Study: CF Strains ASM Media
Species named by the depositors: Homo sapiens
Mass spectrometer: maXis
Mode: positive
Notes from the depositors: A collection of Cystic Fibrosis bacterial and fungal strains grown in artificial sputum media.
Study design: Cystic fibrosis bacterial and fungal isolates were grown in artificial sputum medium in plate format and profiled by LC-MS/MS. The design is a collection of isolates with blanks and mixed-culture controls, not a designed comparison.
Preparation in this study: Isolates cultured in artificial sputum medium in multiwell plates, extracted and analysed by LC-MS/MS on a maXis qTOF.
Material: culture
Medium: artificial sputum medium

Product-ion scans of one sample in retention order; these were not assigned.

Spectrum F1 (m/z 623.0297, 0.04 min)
125.9914 <17>;
274.9320 <11>;
332.9468 <11>;
353.9460 <12>;
413.9749 <29>;
415.9687 <25>;
457.9774 <20>;
475.9861 <37>;
477.9884 <39>;
540.0038 <84>;
541.0018 <18>;
558.0145 <22>;
621.3480 <10>;
623.0334 <100>

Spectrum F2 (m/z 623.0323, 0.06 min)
292.9209 <16>;
331.9579 <28>;
351.9521 <19>;
393.9672 <37>;
413.9764 <15>;
415.9767 <24>;
455.9875 <45>;
456.9869 <14>;
475.9900 <17>;
477.9888 <47>;
494.0022 <16>;
540.0067 <97>;
558.0131 <18>;
623.0322 <100>

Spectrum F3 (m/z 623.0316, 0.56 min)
290.9313 <13>;
329.9504 <10>;
331.9567 <11>;
373.9600 <12>;
415.9702 <13>;
455.9927 <22>;
457.9813 <10>;
475.9997 <24>;
477.9894 <34>;
495.9934 <10>;
540.0052 <74>;
541.0158 <21>;
558.0116 <39>;
623.0314 <100>

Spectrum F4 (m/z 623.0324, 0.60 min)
272.9861 <13>;
329.9525 <15>;
351.9609 <15>;
393.9659 <31>;
395.9691 <29>;
413.9768 <27>;
415.9699 <25>;
455.9913 <17>;
457.9771 <18>;
475.9926 <31>;
477.9952 <29>;
540.0010 <100>;
558.0129 <23>;
623.0316 <71>

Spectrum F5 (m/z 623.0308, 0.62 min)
290.9224 <21>;
331.9652 <15>;
353.9536 <17>;
373.9654 <21>;
374.0249 <21>;
393.9675 <21>;
415.9674 <15>;
455.9852 <21>;
477.9886 <45>;
540.0048 <100>;
541.0018 <16>;
558.0140 <32>;
559.0246 <19>;
623.0326 <64>

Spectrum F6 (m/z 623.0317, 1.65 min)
243.9400 <13>;
266.9863 <11>;
289.9482 <10>;
331.9528 <9>;
393.9699 <23>;
415.9714 <12>;
455.9828 <15>;
475.9903 <13>;
477.9891 <30>;
521.0138 <8>;
540.0052 <80>;
541.0123 <17>;
558.0178 <32>;
623.0333 <100>

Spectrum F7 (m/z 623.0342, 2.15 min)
125.9931 <14>;
289.9440 <21>;
331.9540 <20>;
351.9599 <13>;
393.9703 <18>;
413.9776 <18>;
415.9652 <22>;
455.9913 <22>;
475.9951 <19>;
477.9869 <43>;
540.0060 <69>;
541.0129 <19>;
558.0110 <40>;
623.0318 <100>

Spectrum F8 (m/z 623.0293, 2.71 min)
127.0495 <24>;
311.0004 <22>;
352.9638 <21>;
393.9647 <40>;
415.9993 <25>;
430.9842 <22>;
455.9901 <25>;
457.9843 <30>;
477.9859 <46>;
540.0052 <100>;
541.0106 <52>;
556.2885 <25>;
558.0095 <48>;
623.0336 <93>

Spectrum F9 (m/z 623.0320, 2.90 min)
268.1286 <17>;
286.1411 <41>;
323.1475 <22>;
331.9527 <17>;
351.9514 <14>;
396.2278 <15>;
415.9725 <16>;
454.2256 <25>;
456.2083 <24>;
475.9910 <22>;
477.9890 <31>;
540.0064 <89>;
558.0176 <27>;
623.0333 <100>

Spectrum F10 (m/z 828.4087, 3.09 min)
242.1499 <18>;
258.1121 <12>;
341.1413 <11>;
341.2213 <10>;
391.1389 <7>;
470.1793 <6>;
472.1831 <6>;
487.7936 <5>;
488.1952 <100>;
489.2040 <24>;
587.2667 <23>;
618.2656 <7>;
810.4329 <6>;
828.4002 <23>

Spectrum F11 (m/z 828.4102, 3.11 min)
242.1507 <23>;
276.1199 <16>;
341.1418 <10>;
341.2199 <8>;
353.1878 <5>;
359.1542 <6>;
391.1480 <5>;
471.1732 <7>;
488.1979 <100>;
489.1987 <30>;
490.1989 <6>;
587.2649 <18>;
588.2690 <9>;
828.4089 <26>

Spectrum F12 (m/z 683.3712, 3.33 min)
105.0632 <22>;
155.0814 <21>;
215.1339 <36>;
216.0971 <47>;
254.1484 <100>;
255.1530 <27>;
315.1676 <22>;
369.2104 <89>;
370.2233 <27>;
469.2398 <26>;
540.3028 <20>;
550.2938 <26>;
568.3046 <32>;
569.3083 <28>

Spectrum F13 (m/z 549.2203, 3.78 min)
120.0793 <5>;
121.0280 <5>;
139.0367 <11>;
211.1404 <5>;
268.0964 <4>;
286.1051 <100>;
287.1080 <18>;
320.1268 <4>

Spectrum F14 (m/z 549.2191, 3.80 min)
110.0715 <33>;
120.0837 <19>;
129.1011 <21>;
130.0719 <19>;
136.0808 <19>;
146.0242 <20>;
149.0132 <19>;
173.0172 <19>;
181.0573 <19>;
200.0736 <26>;
213.1353 <19>;
286.1053 <100>;
307.1413 <20>;
411.1852 <21>

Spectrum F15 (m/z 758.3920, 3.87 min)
185.0911 <19>;
203.0638 <20>;
213.0889 <52>;
231.1728 <20>;
298.1435 <24>;
298.1772 <50>;
316.1527 <25>;
326.1709 <77>;
327.1823 <18>;
346.1845 <22>;
425.2381 <18>;
443.2481 <100>;
528.2338 <21>;
641.3085 <40>

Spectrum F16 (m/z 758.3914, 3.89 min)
86.0989 <17>;
185.0574 <16>;
213.0869 <19>;
217.1238 <16>;
219.1044 <19>;
298.1729 <29>;
316.1520 <17>;
326.1712 <45>;
344.1770 <29>;
369.1755 <17>;
443.2488 <100>;
444.2484 <30>;
613.3126 <17>;
641.3165 <19>

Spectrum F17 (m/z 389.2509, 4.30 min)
95.0574 <10>;
121.0828 <8>;
130.0697 <9>;
149.0233 <31>;
179.0090 <9>;
202.1086 <9>;
205.1289 <17>;
224.1214 <10>;
246.0644 <8>;
254.0631 <8>;
279.0561 <8>;
367.2636 <10>;
387.2295 <14>;
389.2523 <100>

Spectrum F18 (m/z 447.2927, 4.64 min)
82.0667 <10>;
110.0737 <15>;
120.0788 <11>;
159.0557 <13>;
162.0328 <10>;
169.0195 <10>;
192.0195 <10>;
210.8810 <9>;
234.0954 <11>;
256.0985 <11>;
283.8888 <10>;
316.1179 <11>;
370.2262 <10>;
447.2918 <100>

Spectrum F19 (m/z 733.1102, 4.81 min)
190.0550 <15>;
216.1266 <15>;
284.9928 <15>;
321.0149 <50>;
325.0334 <15>;
339.0204 <18>;
409.1851 <14>;
434.0545 <14>;
465.0468 <14>;
467.2357 <16>;
510.0511 <26>;
516.0574 <16>;
527.0668 <100>;
528.0742 <40>

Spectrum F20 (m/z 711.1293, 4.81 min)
207.0575 <34>;
225.0661 <100>;
226.0702 <30>;
255.0449 <29>;
263.0094 <22>;
273.0543 <34>;
299.0363 <29>;
317.0418 <48>;
318.0512 <26>;
331.3245 <16>;
461.0943 <18>;
480.1081 <15>;
499.2534 <19>;
505.0818 <29>

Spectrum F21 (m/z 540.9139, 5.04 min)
153.0017 <26>;
200.9558 <14>;
210.0666 <22>;
352.9476 <90>;
353.9539 <22>;
354.9441 <100>;
355.9548 <16>;
379.0323 <69>;
380.0354 <36>;
381.0294 <66>;
382.0333 <19>;
444.9291 <24>;
538.9158 <28>;
540.9150 <49>

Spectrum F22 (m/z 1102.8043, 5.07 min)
435.0965 <9>;
540.9150 <25>;
541.9172 <13>;
542.9122 <32>;
543.9180 <12>;
560.9002 <56>;
561.8961 <12>;
561.9435 <8>;
562.8950 <100>;
563.9005 <35>;
564.8925 <45>;
564.9866 <9>;
565.8904 <8>;
580.9014 <12>

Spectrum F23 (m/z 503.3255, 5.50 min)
244.1690 <100>;
245.1722 <23>;
246.1770 <7>;
260.1646 <68>;
261.1691 <13>

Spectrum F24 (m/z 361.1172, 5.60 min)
97.0778 <19>;
121.0277 <69>;
195.0880 <19>;
197.0711 <20>;
211.0915 <14>;
226.0757 <13>;
271.0927 <14>;
285.1113 <14>;
297.1216 <16>;
299.0832 <21>;
332.0900 <13>;
343.1060 <18>;
346.0964 <100>;
347.0977 <49>

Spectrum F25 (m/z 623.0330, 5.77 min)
125.9895 <21>;
264.2730 <19>;
266.2799 <20>;
282.2789 <69>;
415.9720 <26>;
456.0006 <13>;
477.9908 <31>;
478.9697 <14>;
540.0046 <75>;
541.0082 <14>;
558.0165 <40>;
559.0113 <15>;
621.4163 <14>;
623.0289 <100>

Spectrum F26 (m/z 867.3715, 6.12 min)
115.0378 <4>;
117.0894 <6>;
135.0797 <4>;
437.1948 <11>;
437.2758 <5>;
453.1673 <100>;
454.0610 <5>;
454.1752 <30>;
455.1621 <14>;
456.1742 <6>;
487.1309 <5>;
589.1240 <5>;
604.6353 <5>;
605.5742 <4>

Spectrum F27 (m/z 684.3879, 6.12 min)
90.9969 <6>;
119.0940 <5>;
162.8813 <6>;
176.8666 <6>;
268.1685 <8>;
270.1461 <6>;
270.1860 <100>;
271.1881 <21>;
272.1903 <7>;
274.1761 <7>;
320.1526 <6>;
335.2254 <6>;
437.1911 <39>;
460.1725 <6>

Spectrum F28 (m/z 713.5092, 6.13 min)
96.0543 <5>;
115.0741 <5>;
158.1919 <5>;
280.2656 <9>;
282.2773 <10>;
283.2859 <8>;
296.2082 <5>;
299.3046 <100>;
300.3087 <21>;
437.1914 <14>;
438.1963 <9>;
443.1690 <5>;
495.1486 <5>;
653.2930 <8>

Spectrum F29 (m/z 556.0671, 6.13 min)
191.0831 <20>;
231.0289 <12>;
241.0588 <11>;
249.0419 <13>;
301.0613 <8>;
319.0729 <7>;
320.0735 <8>;
347.0645 <11>;
361.0816 <24>;
362.0901 <19>;
389.0728 <13>;
421.1023 <100>;
422.1033 <26>;
437.1916 <12>

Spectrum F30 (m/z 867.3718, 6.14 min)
263.2317 <9>;
265.0570 <7>;
270.9275 <8>;
327.2553 <8>;
397.2184 <9>;
450.2018 <7>;
453.1672 <100>;
453.2437 <16>;
454.1716 <29>;
455.1650 <13>;
456.1598 <7>;
605.5352 <9>;
605.5672 <18>;
683.3226 <9>
